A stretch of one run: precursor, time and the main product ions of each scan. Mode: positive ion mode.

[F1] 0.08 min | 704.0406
idx  Product m/z  Rel. Int.
1  645.0111  12
2  644.0117  100
3  602.0275  9

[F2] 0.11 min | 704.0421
idx  Product m/z  Rel. Int.
1  646.0138  5
2  645.0146  12
3  644.0114  100
4  602.0207  11

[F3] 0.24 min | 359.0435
idx  Product m/z  Rel. Int.
1  359.0434  71
2  315.0546  8
3  302.0420  4
4  301.0392  36
5  287.0590  6
6  283.0269  5
7  271.0656  4
8  270.0508  8
9  269.0489  100
10  257.0482  15
11  255.0325  22
12  243.0331  7
13  226.0072  6
14  204.0242  28
15  199.9911  40
16  189.0616  5
17  175.0447  10
18  160.0352  6
19  146.0189  14
20  138.0524  6
21  132.0034  22
22  126.9752  6

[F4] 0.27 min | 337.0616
idx  Product m/z  Rel. Int.
1  337.0612  100
2  280.0589  6
3  279.0564  68
4  261.0454  9
5  247.0652  6
6  235.0652  8
7  233.0503  21
8  221.0873  6
9  221.0513  9
10  217.0565  9
11  204.0242  75
12  203.0767  32
13  191.0777  5
14  182.0420  6
15  178.0088  21
16  175.0452  23
17  164.0293  6
18  160.0351  9
19  146.0185  38
20  138.0518  12
21  134.0197  5
22  132.0030  49

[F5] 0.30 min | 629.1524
idx  Product m/z  Rel. Int.
1  339.0656  3
2  338.0647  14
3  337.0622  100
4  315.0800  10
5  293.0977  2
6  279.0562  2
7  204.0253  3
8  160.0609  3

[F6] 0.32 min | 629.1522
idx  Product m/z  Rel. Int.
1  338.0667  15
2  337.0613  100
3  331.0472  2
4  316.0882  2
5  315.0800  13
6  293.1000  3
7  204.0240  2
8  160.0599  5

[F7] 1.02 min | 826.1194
idx  Product m/z  Rel. Int.
1  624.0298  3
2  623.0314  14
3  622.0293  100
4  540.0063  2
5  249.0625  3
6  206.1003  3
7  205.0966  11
8  189.0748  3
9  188.0711  31
10  146.0590  3

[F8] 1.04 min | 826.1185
idx  Product m/z  Rel. Int.
1  623.0301  16
2  622.0294  100
3  540.0068  2
4  249.0620  5
5  206.1040  4
6  205.0981  18
7  189.0743  6
8  188.0709  38

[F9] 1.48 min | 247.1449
idx  Product m/z  Rel. Int.
1  189.0762  5
2  188.0690  31
3  170.0587  11
4  147.0649  20
5  146.0602  100
6  144.0798  19
7  143.0722  11
8  142.0676  10
9  119.0681  6
10  118.0664  21
11  117.0706  5
12  86.0296  5

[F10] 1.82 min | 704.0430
idx  Product m/z  Rel. Int.
1  645.0120  20
2  644.0095  100
3  602.0214  11

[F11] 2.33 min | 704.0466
idx  Product m/z  Rel. Int.
1  645.0111  16
2  644.0110  100
3  602.0187  6

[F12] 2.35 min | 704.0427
idx  Product m/z  Rel. Int.
1  645.0125  16
2  644.0100  100
3  602.0278  10
4  80.9476  4

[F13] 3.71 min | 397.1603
idx  Product m/z  Rel. Int.
1  397.1609  100
2  362.1780  1
3  361.1849  8
4  185.0771  1
5  149.0165  1
6  115.9603  1

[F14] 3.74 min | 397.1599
idx  Product m/z  Rel. Int.
1  397.1598  100
2  361.1865  8
3  232.1661  1
4  223.1282  1
5  115.9611  2

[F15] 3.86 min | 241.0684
idx  Product m/z  Rel. Int.
1  194.0896  16
2  193.0860  100
3  180.0743  9
4  179.0702  70
5  178.0616  11
6  177.0907  4
7  175.0756  15
8  166.0560  5
9  165.0546  44
10  161.0595  6
11  151.0750  5
12  151.0373  4
13  148.0840  4
14  147.0808  16
15  147.0455  9
16  133.0652  13
17  121.0652  5
18  119.0835  5
19  119.0491  7
20  107.0501  3
21  105.0698  10
22  91.0536  7

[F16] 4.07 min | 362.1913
idx  Product m/z  Rel. Int.
1  362.1900  100
2  149.0229  30

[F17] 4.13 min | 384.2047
idx  Product m/z  Rel. Int.
1  384.2028  100

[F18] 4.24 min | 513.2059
idx  Product m/z  Rel. Int.
1  513.2091  100
2  511.3029  7
3  510.3079  8
4  494.2722  5
5  477.2355  6

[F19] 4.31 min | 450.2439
idx  Product m/z  Rel. Int.
1  450.2444  100
2  448.2220  3
3  447.2358  6
4  327.0150  3

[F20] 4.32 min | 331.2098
idx  Product m/z  Rel. Int.
1  331.2094  100
2  329.1936  6
3  273.1669  2
4  256.1140  2
5  255.1138  11
6  243.1593  2
7  136.0768  2
8  134.0609  2

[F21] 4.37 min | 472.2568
idx  Product m/z  Rel. Int.
1  472.2569  100
2  469.2488  6
3  162.0946  4
4  140.0667  4

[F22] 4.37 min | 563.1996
idx  Product m/z  Rel. Int.
1  563.1990  100
2  560.2787  2
3  529.2201  3
4  528.2268  3
5  527.2278  10
6  491.2461  2

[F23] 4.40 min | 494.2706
idx  Product m/z  Rel. Int.
1  494.2699  100
2  492.2886  4
3  492.1638  4
4  491.7578  2
5  491.2586  2
6  491.1587  15
7  491.1140  1
8  455.1931  1
9  453.1757  1
10  350.2309  2
11  321.1343  2
12  320.1324  11
13  285.1226  2
14  259.0423  2
15  257.0324  2
16  235.0437  5
17  233.0250  2
18  202.0608  1
19  193.0324  2
20  169.0336  1
21  133.0860  1
22  89.0606  3

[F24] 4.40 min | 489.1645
idx  Product m/z  Rel. Int.
1  489.1634  100
2  487.2629  4
3  455.1890  3
4  454.1945  3
5  453.1878  11
6  417.2076  4
7  401.1602  3
8  318.9751  3
9  271.1514  5
10  144.0781  3
11  140.0673  3
12  89.0611  3

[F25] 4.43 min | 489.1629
idx  Product m/z  Rel. Int.
1  489.1625  100
2  453.1813  10
3  385.0504  7
4  355.0440  6
5  333.0605  4
6  220.9414  3
7  201.1274  3
8  140.0679  3

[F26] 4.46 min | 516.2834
idx  Product m/z  Rel. Int.
1  516.2827  100
2  513.2686  5
3  218.0979  2

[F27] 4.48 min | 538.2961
idx  Product m/z  Rel. Int.
1  538.2966  100
2  536.2739  1
3  221.1390  1
4  133.0862  1

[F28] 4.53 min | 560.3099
idx  Product m/z  Rel. Int.
1  560.3082  100
2  388.2147  2
3  387.2100  6
4  199.0225  4
5  133.0871  3

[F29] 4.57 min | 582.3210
idx  Product m/z  Rel. Int.
1  582.3212  100
2  580.3073  2
3  177.1147  2
4  133.0869  2

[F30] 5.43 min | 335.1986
idx  Product m/z  Rel. Int.
1  335.1977  40
2  243.1337  9
3  232.1347  2
4  231.1357  5
5  229.1189  4
6  151.0713  3
7  139.0715  4
8  106.0741  11
9  105.0703  100
10  103.0552  4

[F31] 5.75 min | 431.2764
idx  Product m/z  Rel. Int.
1  431.2768  100

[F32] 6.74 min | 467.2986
idx  Product m/z  Rel. Int.
1  467.2967  100
2  465.2808  19
3  464.2710  4

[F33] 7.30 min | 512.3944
idx  Product m/z  Rel. Int.
1  512.3960  22
2  338.3053  5
3  314.2967  6
4  313.2918  25
5  312.2901  100
6  256.2386  4
7  255.2334  39
8  124.1199  3
9  123.1182  15
10  102.0921  6

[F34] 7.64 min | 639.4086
idx  Product m/z  Rel. Int.
1  639.4095  100
2  293.2160  3
3  283.2572  4

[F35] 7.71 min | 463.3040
idx  Product m/z  Rel. Int.
1  463.3042  100
2  373.2370  4
3  345.2335  7
4  343.2218  7
5  337.1541  5
6  166.0945  8
7  165.0913  45

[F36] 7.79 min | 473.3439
idx  Product m/z  Rel. Int.
1  473.3451  89
2  368.3143  5
3  231.0839  6
4  159.1163  5
5  140.0379  100

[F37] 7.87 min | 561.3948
idx  Product m/z  Rel. Int.
1  561.4006  100
2  559.3887  5
3  343.2169  7
4  317.2039  8

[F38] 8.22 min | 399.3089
idx  Product m/z  Rel. Int.
1  399.3072  27
2  343.2239  10
3  312.2991  20
4  311.2958  100
5  304.1887  5

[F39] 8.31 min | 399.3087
idx  Product m/z  Rel. Int.
1  399.3073  42
2  312.2994  16
3  311.2951  100
4  151.1461  5

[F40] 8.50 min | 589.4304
idx  Product m/z  Rel. Int.
1  589.4282  100
2  587.5483  31
3  587.3644  6
4  553.3447  6
5  519.2515  6

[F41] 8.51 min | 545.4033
idx  Product m/z  Rel. Int.
1  545.4030  100
2  543.3926  3
3  371.2637  5
4  349.1899  3
5  298.3420  3
6  123.0432  4
7  82.9464  3
8  80.9500  3

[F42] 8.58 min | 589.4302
idx  Product m/z  Rel. Int.
1  589.4282  100
2  587.5521  24
3  520.2668  7
4  519.2672  12
5  345.2404  8
6  287.1956  7
7  80.9468  4

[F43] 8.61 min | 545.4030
idx  Product m/z  Rel. Int.
1  545.4026  100
2  80.9475  4

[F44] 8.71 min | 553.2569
idx  Product m/z  Rel. Int.
1  553.2570  97
2  551.6304  41
3  550.6306  100
4  419.1846  3

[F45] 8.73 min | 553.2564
idx  Product m/z  Rel. Int.
1  553.2572  66
2  551.6306  50
3  551.3564  3
4  550.6276  100
5  471.3606  2
6  419.1791  3
7  298.3495  2

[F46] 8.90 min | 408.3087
idx  Product m/z  Rel. Int.
1  406.2892  7
2  337.1624  4
3  266.1687  11
4  251.1803  13
5  250.1777  100
6  248.1624  9
7  221.1821  5
8  209.0749  7
9  206.1512  15
10  192.1362  13
11  179.1256  6
12  178.1200  31
13  164.1054  17
14  151.0907  5
15  150.0894  7
16  108.0411  5
17  94.0264  16
18  81.0202  9

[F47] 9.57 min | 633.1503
idx  Product m/z  Rel. Int.
1  633.1498  100
2  431.0873  1
3  373.1045  1
4  361.0294  1
5  358.0672  2
6  357.0656  5
7  356.0735  2
8  355.0717  3
9  301.0574  2
10  300.0615  2
11  299.0658  1
12  297.0838  1
13  287.0072  2
14  285.0032  1
15  283.0528  1
16  268.9974  2
17  267.0002  2
18  225.0653  1
19  225.0438  1
20  224.0635  1
21  223.0643  2
22  149.0442  1

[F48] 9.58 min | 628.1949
idx  Product m/z  Rel. Int.
1  373.0969  6
2  372.1023  8
3  371.0993  17
4  359.0311  23
5  357.0687  25
6  356.0728  23
7  355.0702  100
8  341.0169  12
9  300.0630  12
10  299.0624  43
11  286.0111  13
12  285.0087  34
13  282.0534  6
14  281.0515  15
15  268.9845  6
16  267.9995  8
17  266.9991  16
18  225.0440  21
19  223.0656  52
20  207.0332  6
21  167.0571  8
22  149.0462  9

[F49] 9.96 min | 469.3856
idx  Product m/z  Rel. Int.
1  469.3881  100
2  466.2313  6
3  184.8878  6
4  162.9038  5
5  109.1018  5
6  80.9479  5

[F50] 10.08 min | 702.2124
idx  Product m/z  Rel. Int.
1  429.0869  26
2  372.1024  8
3  371.1017  21
4  361.0254  9
5  360.0288  11
6  359.0279  46
7  357.0663  20
8  356.0724  35
9  355.0696  100
10  341.0167  21
11  300.0619  10
12  299.0612  38
13  297.0816  10
14  286.0135  7
15  285.0106  29
16  281.0518  18
17  267.0017  12
18  225.0456  12
19  224.0679  8
20  223.0644  47
21  149.0454  10
22  73.0478  8

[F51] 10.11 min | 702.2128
idx  Product m/z  Rel. Int.
1  431.0894  15
2  430.0854  14
3  429.0864  28
4  372.0998  22
5  371.1002  21
6  360.0268  9
7  359.0283  37
8  357.0644  20
9  356.0672  36
10  355.0705  100
11  341.0186  10
12  299.0623  49
13  286.0106  10
14  285.0101  32
15  284.8132  10
16  281.0494  20
17  224.0691  16
18  223.0623  27
19  207.0338  15
20  198.8669  10
21  184.8922  10
22  73.0488  14

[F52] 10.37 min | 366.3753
idx  Product m/z  Rel. Int.
1  366.3780  47
2  184.8864  100
3  93.0710  41
4  80.9469  79

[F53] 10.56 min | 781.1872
idx  Product m/z  Rel. Int.
1  781.1877  100
2  447.1200  1
3  431.0913  2
4  430.0891  2
5  373.0980  2
6  372.1015  2
7  371.1023  3
8  361.0279  2
9  360.0324  1
10  359.0295  3
11  358.0715  2
12  357.0670  7
13  356.0723  5
14  355.0727  8
15  343.0155  2
16  341.0189  1
17  301.0603  2
18  300.0599  2
19  299.0645  4
20  285.0138  2
21  281.0497  2
22  223.0632  3

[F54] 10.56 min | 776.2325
idx  Product m/z  Rel. Int.
1  430.0885  8
2  429.0911  20
3  415.0385  7
4  373.0922  6
5  372.1039  13
6  371.1017  31
7  360.0271  11
8  359.0286  27
9  357.0666  16
10  356.0715  30
11  355.0706  100
12  343.0141  6
13  341.0180  16
14  300.0631  11
15  299.0619  35
16  297.0854  12
17  285.0111  20
18  281.0509  18
19  266.9976  8
20  225.0442  13
21  223.0636  35
22  147.0663  8

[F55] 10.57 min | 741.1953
idx  Product m/z  Rel. Int.
1  429.0850  12
2  416.0333  12
3  415.0360  39
4  359.0303  65
5  356.0724  10
6  355.0706  29
7  344.9784  21
8  342.0206  13
9  341.0211  32
10  301.0595  27
11  300.0637  43
12  299.0627  100
13  285.0079  12
14  281.0521  52
15  239.0946  38
16  225.0432  24
17  221.0840  17
18  207.0341  14
19  167.0561  39
20  149.0450  34
21  147.0664  15
22  73.0476  12

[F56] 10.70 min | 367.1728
idx  Product m/z  Rel. Int.
1  365.1961  41
2  312.3223  68
3  237.1140  68
4  130.1631  86
5  121.0637  45
6  95.0861  40
7  82.9449  53
8  80.9488  100

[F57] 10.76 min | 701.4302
idx  Product m/z  Rel. Int.
1  701.4318  100
2  356.0717  10
3  355.0628  7
4  329.1631  6
5  283.1181  6
6  255.1217  8
7  247.0531  6
8  206.8942  7
9  190.9064  7
10  181.0841  8

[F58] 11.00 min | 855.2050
idx  Product m/z  Rel. Int.
1  855.2073  100
2  447.1200  6
3  431.0872  8
4  430.0875  7
5  429.0878  5
6  374.0944  7
7  373.1001  11
8  372.1029  8
9  371.1024  11
10  360.0295  7
11  359.0302  11
12  357.0682  19
13  356.0689  26
14  355.0712  29
15  342.0177  5
16  341.0180  7
17  301.0584  6
18  300.0651  8
19  299.0629  10
20  287.0077  7
21  285.0108  8
22  223.0635  10

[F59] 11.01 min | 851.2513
idx  Product m/z  Rel. Int.
1  446.1190  8
2  445.1237  7
3  431.0867  8
4  430.0869  12
5  429.0901  18
6  373.0974  13
7  372.1026  16
8  371.1020  41
9  360.0278  9
10  359.0308  22
11  357.0684  21
12  356.0710  37
13  355.0700  100
14  341.0184  13
15  300.0643  6
16  299.0621  28
17  297.0823  7
18  285.0092  12
19  281.0516  16
20  266.9981  7
21  223.0640  17
22  149.0460  9

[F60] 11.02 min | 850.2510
idx  Product m/z  Rel. Int.
1  445.1191  12
2  431.0863  9
3  430.0914  12
4  429.0904  23
5  373.0980  10
6  372.1008  14
7  371.1012  37
8  360.0316  12
9  359.0291  27
10  357.0684  18
11  356.0699  30
12  355.0706  100
13  341.0190  15
14  300.0629  8
15  299.0620  27
16  297.0831  9
17  285.0107  15
18  281.0534  13
19  266.9982  8
20  225.0421  9
21  223.0643  25
22  149.0463  8

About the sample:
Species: Homo sapiens
Instrument: maXis
Preparation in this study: Plasma extracts analysed by reversed-phase C18 LC-MS/MS on a maXis QTOF in positive mode.
Material: blood plasma
Method: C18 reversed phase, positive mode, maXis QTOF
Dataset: ONR - Human-Plasma - QTOF
